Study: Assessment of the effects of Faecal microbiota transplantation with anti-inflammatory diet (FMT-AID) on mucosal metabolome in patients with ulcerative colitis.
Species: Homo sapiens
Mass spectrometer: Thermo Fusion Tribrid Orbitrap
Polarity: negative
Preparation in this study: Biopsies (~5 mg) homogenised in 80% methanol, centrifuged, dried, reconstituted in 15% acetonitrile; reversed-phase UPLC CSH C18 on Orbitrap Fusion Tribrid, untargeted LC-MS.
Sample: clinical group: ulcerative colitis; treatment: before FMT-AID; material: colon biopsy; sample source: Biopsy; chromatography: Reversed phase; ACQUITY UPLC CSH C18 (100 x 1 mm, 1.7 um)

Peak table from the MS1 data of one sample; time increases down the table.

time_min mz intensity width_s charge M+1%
5.84 253.0505 3.9e4 10 - -
5.84 308.9542 3.5e4 10 - -
5.84 174.0197 2.8e4 10 - -
5.84 403.0989 2.2e4 7 - -
5.84 310.0044 2.1e4 10 - -
5.84 335.9856 1.9e4 9 - -
5.84 329.9728 1.9e4 10 - -
5.84 322.1415 1.8e4 17 - -
5.84 352.1498 1.6e4 21 - -
5.87 330.1678 6.1e4 21 - -
5.87 586.2859 4.7e4 10 - -
5.87 190.0597 4.1e4 7 - -
5.87 320.0129 3.0e4 10 - -
5.87 161.0819 2.7e4 10 - -
5.87 226.0313 2.0e4 9 - -
5.87 476.1830 1.9e4 10 - -
5.87 292.1308 1.8e4 10 - -
5.87 288.0318 1.8e4 9 - -
5.90 179.0575 2.2e5 7 - -
5.90 549.0889 8.9e4 71 1 22
5.90 584.3793 7.3e4 10 1 26
5.90 291.0992 4.8e4 10 - -
5.90 190.0590 3.4e4 12 - -
5.90 336.1209 3.3e4 7 - -
5.90 561.2695 2.8e4 9 - -
5.90 560.2700 2.4e4 10 - -
5.90 888.3917 2.3e4 9 - -
5.90 222.0775 2.3e4 7 - -
5.90 701.3610 2.0e4 9 - -
5.90 445.1950 1.6e4 26 - -
5.93 191.0542 4.7e4 12 - -
5.93 508.2060 2.0e4 7 - -
5.93 447.2107 1.6e4 10 - -
5.95 158.0823 1.9e5 10 - -
5.95 253.0470 7.3e4 9 - -
5.95 577.2644 4.4e4 10 - -
5.95 220.0618 3.2e4 19 - -
5.95 380.1471 2.7e4 16 - -
5.95 328.1885 2.7e4 12 - -
5.95 743.2664 2.6e4 7 - -
5.95 136.8631 2.3e4 42 - -
5.95 188.0355 2.3e4 23 - -
5.95 624.2653 1.8e4 9 - -
5.95 343.1994 1.7e4 10 - -
5.98 684.3053 1.2e5 9 1 33
5.98 758.3827 3.6e4 9 - -
5.98 206.0461 3.3e4 10 - -
5.98 374.0878 2.5e4 42 - -
5.98 403.2208 2.3e4 9 - -
5.98 260.1045 2.1e4 10 - -
6.01 190.0514 1.4e5 12 - -
6.01 438.0753 7.1e4 59 2 31
6.01 681.2869 6.7e4 10 1 32
6.01 656.3643 3.8e4 10 - -
6.01 379.1631 3.0e4 10 - -
6.01 436.1847 2.6e4 12 - -
6.01 535.0384 2.2e4 137 - -
6.04 350.1364 9.4e4 9 - -
6.04 648.3017 6.6e4 9 1 33
6.04 342.1677 5.1e4 12 - -
6.04 197.8081 4.6e4 9 - -
6.04 263.0094 4.5e4 196 - -
6.04 545.2592 4.1e4 10 - -
6.04 320.0522 4.0e4 104 - -
6.04 458.2267 3.1e4 10 - -
6.04 373.2099 2.8e4 14 - -
6.04 279.0990 2.6e4 7 - -
6.04 583.2723 2.4e4 7 - -
6.04 664.2965 2.0e4 7 - -
6.04 400.2209 1.8e4 21 - -
6.04 394.1392 1.8e4 10 - -
6.04 199.0014 1.7e4 158 - -
6.04 263.1405 1.7e4 9 - -
6.04 401.2049 1.6e4 10 - -
6.07 324.1933 3.7e4 14 - -
6.10 452.1925 1.5e5 9 1 16
6.10 484.2033 1.4e5 9 1 16
6.10 588.1110 1.1e5 69 1 20
6.10 479.2115 9.5e4 9 - -
6.10 701.4219 5.8e4 12 1 36
6.10 516.1412 4.3e4 9 - -
6.10 737.8652 4.3e4 9 2 66
6.10 478.1450 4.1e4 7 - -
6.10 355.1992 3.1e4 14 - -
6.10 514.1831 2.5e4 9 - -
6.10 474.1746 2.3e4 7 - -
6.10 306.1463 2.2e4 10 - -
6.10 552.1937 1.8e4 9 - -
6.10 515.1788 1.5e4 7 - -
6.13 128.0352 2.0e5 9 - -
6.13 138.0558 1.5e5 9 - -
6.13 446.1342 6.2e4 7 - -
6.13 349.0996 5.6e4 7 - -
6.13 473.1534 3.9e4 7 - -
6.13 732.3082 1.8e4 7 - -
6.13 369.2147 1.5e4 19 - -
6.16 215.0825 1.2e5 7 - -
6.16 356.1831 6.1e4 12 - -
6.16 735.3334 4.3e4 10 1 35
6.16 182.0457 3.2e4 7 - -
6.16 660.2752 2.9e4 10 - -
6.16 427.2202 2.1e4 14 - -
6.16 559.2744 1.8e4 9 - -
6.16 395.1713 1.5e4 7 - -
6.18 754.8858 5.2e4 7 2 91
6.18 527.2130 4.9e4 7 - -
6.18 529.2633 3.7e4 12 - -
6.18 336.1204 3.1e4 9 - -
6.18 359.1939 2.6e4 10 - -
6.18 422.1576 1.6e4 7 - -
6.21 606.0756 2.6e5 196 - -
6.21 394.1623 3.4e4 10 - -
6.21 273.0021 3.1e4 175 - -
6.21 371.1940 2.8e4 19 - -
6.24 613.3324 1.0e5 10 1 24
6.24 438.5672 3.6e4 137 - -
6.24 190.0000 3.1e4 14 - -
6.24 157.0118 3.0e4 142 - -
6.24 168.9812 2.8e4 168 - -
6.24 261.8513 2.8e4 165 - -
6.24 442.2788 2.1e4 10 - -
6.24 328.1517 2.1e4 19 - -
6.24 477.5663 2.0e4 62 - -
6.24 179.9362 1.9e4 161 - -
6.24 130.9365 1.8e4 149 - -
6.24 385.1288 1.6e4 7 - -
6.24 243.1714 1.6e4 9 - -
6.24 395.1580 1.5e4 9 - -
6.24 143.9353 1.5e4 161 - -
6.24 384.9360 1.5e4 101 - -
6.27 145.9307 2.3e5 189 - -
6.27 289.0653 4.1e4 9 - -
6.27 146.9612 3.2e4 186 - -
6.27 617.9606 2.6e4 181 - -
6.27 412.1478 2.3e4 12 - -
6.27 222.9503 2.1e4 109 - -
6.27 252.9166 2.0e4 102 - -
6.27 178.9490 1.9e4 212 - -
6.27 189.0768 1.9e4 19 - -
6.27 516.2317 1.8e4 10 - -
6.27 289.8859 1.8e4 148 - -
6.27 257.0071 1.5e4 231 - -
6.27 115.9226 1.5e4 26 - -
6.30 428.2155 5.6e4 16 1 23
6.30 601.2541 5.5e4 5 - -
6.30 335.8914 5.3e4 106 - -
6.30 568.3109 3.2e4 10 - -
6.30 628.0574 2.8e4 160 - -
6.30 700.3798 2.2e4 17 1 68
6.30 472.2420 2.2e4 28 - -
6.30 293.1508 1.9e4 10 - -
6.30 246.8867 1.7e4 139 - -
6.30 421.1734 1.6e4 10 - -
6.30 690.3115 1.5e4 9 - -
6.33 239.9032 2.4e5 167 - -
6.33 285.9089 1.3e5 163 - -
6.33 242.9437 1.3e5 121 - -
6.33 135.0450 3.2e4 10 - -
6.33 295.1400 3.0e4 7 - -
6.33 413.2046 2.6e4 16 - -
6.33 175.9594 2.5e4 144 - -
6.33 318.1097 1.9e4 7 - -
6.33 451.1838 1.8e4 7 - -
6.33 398.2051 1.6e4 10 - -
6.33 428.2519 1.5e4 17 - -
6.33 294.9537 1.5e4 102 - -
6.33 787.4584 1.5e4 7 - -
6.36 348.1488 1.1e5 12 1 25
6.36 371.9015 4.4e4 106 - -
6.36 763.3576 3.4e4 7 2 93
6.36 307.8908 3.0e4 108 - -
6.36 411.1444 2.5e4 10 - -
6.36 567.0538 2.4e4 158 - -
6.36 257.9139 2.3e4 161 - -
6.36 401.2046 2.3e4 14 - -
6.36 159.9793 2.2e4 231 - -
6.36 201.9062 2.1e4 146 - -
6.36 216.8538 1.7e4 205 - -
6.36 357.2149 1.6e4 31 - -
6.39 378.1692 1.1e5 7 - -
6.39 395.1246 7.9e4 7 - -
6.39 303.9140 5.0e4 149 - -
6.39 587.0310 4.8e4 168 - -
6.39 368.1056 4.6e4 7 - -
6.39 310.9314 4.5e4 109 - -
6.39 186.9295 4.0e4 97 - -
6.39 178.9777 3.5e4 198 - -
6.39 364.1518 3.2e4 12 - -
6.39 353.8965 2.8e4 97 - -
6.39 307.8564 2.3e4 182 - -
6.39 314.2089 2.2e4 12 - -
6.39 446.0726 1.7e4 115 - -
6.39 375.8785 1.6e4 108 - -
6.42 220.0649 1.4e5 16 1 9
6.42 162.8389 1.0e5 24 - -
6.42 160.8419 9.6e4 26 - -
6.42 225.8974 9.4e4 167 - -
6.42 211.9180 5.8e4 226 - -
6.42 655.8537 5.1e4 9 2 53
6.42 381.2148 5.1e4 12 - -
6.42 219.8454 4.0e4 35 - -
6.42 191.9462 4.0e4 120 - -
6.42 215.8684 3.7e4 35 - -
6.42 414.2142 3.6e4 9 - -
6.42 263.1403 3.4e4 17 - -
6.42 265.8511 3.2e4 49 - -
6.42 136.8630 3.0e4 30 - -
6.42 325.8625 3.0e4 73 - -
6.42 304.5264 2.7e4 123 - -
6.42 221.8425 2.7e4 52 - -
6.42 118.9326 2.5e4 175 - -
6.42 164.8360 2.4e4 31 - -
6.42 217.8656 2.4e4 66 - -
6.42 267.8482 2.2e4 49 - -
6.42 700.3648 2.0e4 9 - -
6.42 213.9152 1.8e4 115 - -
6.42 155.8655 1.7e4 69 - -
6.42 284.1618 1.6e4 16 - -
6.45 411.1275 9.7e4 10 1 12
6.45 325.5374 5.5e4 151 - -
6.45 163.8973 4.8e4 56 - -
6.45 226.9661 4.6e4 141 - -
6.45 275.8800 4.4e4 108 - -
6.45 184.9159 3.6e4 186 - -
6.45 627.3119 3.4e4 9 - -
6.45 616.2956 3.0e4 10 - -
6.45 153.8685 2.6e4 69 - -
6.45 588.0764 2.1e4 163 - -
6.45 256.9554 2.0e4 149 - -
6.45 201.0768 2.0e4 19 - -
6.45 277.8771 1.8e4 85 - -
6.45 131.9155 1.7e4 156 - -
6.47 129.9363 1.7e5 132 - -
6.47 315.0965 1.5e5 7 - -
6.47 231.9318 1.4e5 383 - -
6.47 101.9413 4.6e4 94 - -
6.47 172.0978 3.0e4 7 - -
6.47 422.1576 2.6e4 10 - -
6.47 414.2364 2.1e4 21 - -
6.50 158.9785 1.9e5 231 - -
6.50 229.8743 6.4e4 109 - -
6.50 233.9309 5.1e4 165 - -
6.50 119.9075 3.6e4 88 - -
6.50 177.9030 2.7e4 69 - -
6.50 393.1238 2.5e4 31 - -
6.50 203.0924 2.4e4 10 - -
6.50 174.9263 2.1e4 125 - -
6.50 138.9801 1.9e4 254 - -
6.50 394.1985 1.7e4 9 - -
6.50 121.9439 1.6e4 76 - -
6.53 173.9262 2.1e5 125 - -
6.53 197.8078 7.8e4 7 - -
6.53 255.8222 5.2e4 31 - -
6.53 195.8107 5.1e4 7 - -
6.53 257.8193 5.0e4 31 - -
6.53 194.9058 4.6e4 228 - -
6.53 453.1996 3.7e4 10 - -
6.53 135.0298 3.7e4 223 - -
6.53 854.3914 3.6e4 7 - -
6.53 171.9469 3.1e4 134 - -
6.53 231.8714 2.3e4 102 - -
6.53 174.8871 2.1e4 104 - -
6.53 601.2962 1.8e4 9 - -
6.53 165.8943 1.7e4 62 - -
6.53 207.8367 1.7e4 24 - -
6.53 254.9172 1.6e4 102 - -
6.53 205.8395 1.5e4 24 - -
6.56 252.0878 8.9e4 12 - -
6.56 318.1460 8.7e4 12 1 16
6.56 164.9272 7.6e4 214 - -
6.56 629.0748 3.7e4 123 - -
6.56 246.0384 3.4e4 19 - -
6.56 227.8945 3.1e4 108 - -
6.56 166.9243 2.5e4 209 - -
6.56 588.2434 2.5e4 10 - -
6.56 650.0533 2.5e4 95 - -
6.56 315.8335 2.5e4 59 - -
6.56 348.1567 2.3e4 10 - -
6.56 902.4395 2.3e4 10 - -
6.56 154.9187 2.2e4 141 - -
6.56 378.9190 1.8e4 104 - -
6.56 169.9916 1.8e4 23 - -
6.56 187.8609 1.7e4 78 - -
6.56 400.2206 1.7e4 9 - -
6.56 263.0286 1.6e4 12 - -
6.56 317.8307 1.5e4 82 - -
6.56 332.1613 1.5e4 7 - -
6.56 488.3095 1.5e4 10 - -
6.59 392.1203 1.5e5 35 - -
6.59 668.0972 3.0e4 113 - -
6.59 330.2038 2.8e4 14 - -
6.59 490.1984 1.7e4 9 - -
6.59 375.1675 1.7e4 9 - -
6.62 243.1715 6.0e4 16 - -
6.62 286.1775 4.4e4 23 - -
6.62 135.9019 3.0e4 170 - -
6.62 652.0826 2.6e4 111 - -
6.62 343.1990 2.6e4 26 - -
6.62 213.8798 2.3e4 75 - -
6.62 206.9728 2.2e4 193 - -
6.62 320.8867 1.7e4 174 - -
6.62 232.9149 1.6e4 108 - -
6.65 628.0712 1.7e5 137 - -
6.65 607.0792 4.7e4 194 1 31
6.65 316.1880 3.6e4 14 - -
6.65 351.0603 2.4e4 71 - -
6.65 470.2262 2.1e4 14 - -
6.65 442.2313 1.9e4 19 - -
6.65 429.1997 1.7e4 17 - -
6.68 175.0611 4.7e4 17 - -
6.68 300.1932 4.7e4 16 - -
6.68 431.2341 3.7e4 17 - -
6.68 552.2739 3.7e4 9 2 80
6.68 785.3264 3.1e4 9 2 96
6.68 444.1895 2.8e4 10 - -
6.68 538.1933 2.5e4 7 - -
6.68 390.1674 1.6e4 9 - -
6.71 769.8612 2.1e5 10 2 80
6.71 776.8590 6.1e4 9 2 75
6.71 84.3189 5.6e4 9 - -
6.71 84.3746 4.4e4 9 - -
6.71 173.0091 3.2e4 170 - -
6.71 529.2636 3.0e4 9 - -
6.71 807.8557 2.9e4 9 2 73
6.71 543.2794 2.5e4 12 - -
6.71 84.3197 1.9e4 7 - -
6.71 362.1723 1.8e4 7 - -
6.71 126.0018 1.6e4 24 - -
6.71 428.2521 1.6e4 10 - -
6.73 661.7837 1.7e5 9 2 63
6.73 438.0039 1.4e5 5 - -
6.73 421.0138 1.0e5 5 - -
6.73 410.9848 4.5e4 7 - -
6.73 72.3102 3.3e4 7 - -
6.73 619.2390 3.0e4 10 - -
6.73 263.1040 2.8e4 19 - -
6.73 677.7510 2.7e4 7 - -
6.73 327.1356 2.6e4 9 - -
6.73 465.1997 2.1e4 10 - -
6.73 241.1195 2.0e4 9 - -
6.73 500.2373 1.8e4 16 - -
6.73 673.2770 1.7e4 9 - -
6.76 387.2256 1.3e5 14 1 18
6.76 829.8829 1.2e5 7 2 77
6.76 444.2472 4.6e4 14 - -
6.76 261.1247 4.2e4 45 - -
6.76 669.4687 2.3e4 9 - -
6.76 423.2025 2.2e4 10 - -
6.76 91.0050 2.0e4 75 - -
6.76 371.2670 2.0e4 12 - -
6.76 484.2423 1.9e4 12 - -
6.76 415.2206 1.9e4 21 - -
6.76 699.7779 1.8e4 7 - -
6.76 431.2156 1.8e4 9 - -
6.76 450.2213 1.7e4 10 - -
6.76 471.2103 1.7e4 7 - -
6.76 836.8793 1.7e4 7 - -
6.76 112.9875 1.5e4 29 - -
6.79 348.1338 1.7e5 10 1 14
6.79 375.1528 1.3e5 10 - -
6.79 406.0316 8.1e4 7 - -
6.79 412.0826 3.7e4 10 - -
6.79 380.1446 3.1e4 10 - -
6.79 699.3396 2.4e4 9 - -
6.79 746.2868 2.4e4 28 - -
6.79 478.2317 1.5e4 9 - -
6.79 610.0604 1.5e4 111 - -
6.82 131.0713 6.3e4 9 - -
6.82 389.0416 5.7e4 7 - -
6.82 369.2150 3.5e4 14 - -
6.82 334.1390 2.9e4 9 - -
6.82 689.0755 2.5e4 116 - -
6.82 339.1666 2.5e4 7 - -
6.82 456.2473 2.3e4 12 - -
6.85 683.4479 9.2e4 10 1 33
6.85 576.7043 3.1e4 26 2 57
6.85 160.9762 2.8e4 252 - -
6.85 437.2048 2.7e4 9 - -
6.85 299.9195 2.4e4 137 - -
6.85 453.2362 2.2e4 16 - -
6.85 572.2584 1.7e4 7 - -
6.85 493.2427 1.5e4 12 - -
6.88 376.1520 2.4e5 7 1 17
6.88 326.2090 5.0e4 14 - -
6.88 130.9835 2.3e4 144 - -
6.91 159.0663 2.1e5 9 - -
6.91 667.0936 1.4e5 130 - -
6.91 531.2794 9.2e4 12 1 21
6.91 233.1033 5.4e4 10 - -
6.91 604.2309 4.1e4 14 - -
6.91 388.0657 3.3e4 188 - -
6.91 342.1676 2.8e4 14 - -
6.91 193.9520 1.9e4 116 - -
6.91 765.8788 1.5e4 7 2 95
6.94 332.1257 7.6e4 7 - -
6.94 243.1716 7.1e4 12 - -
6.94 149.0243 5.9e4 7 - -
6.94 177.9570 5.3e4 179 - -
6.94 385.2463 4.9e4 10 - -
6.94 381.2150 3.4e4 12 - -
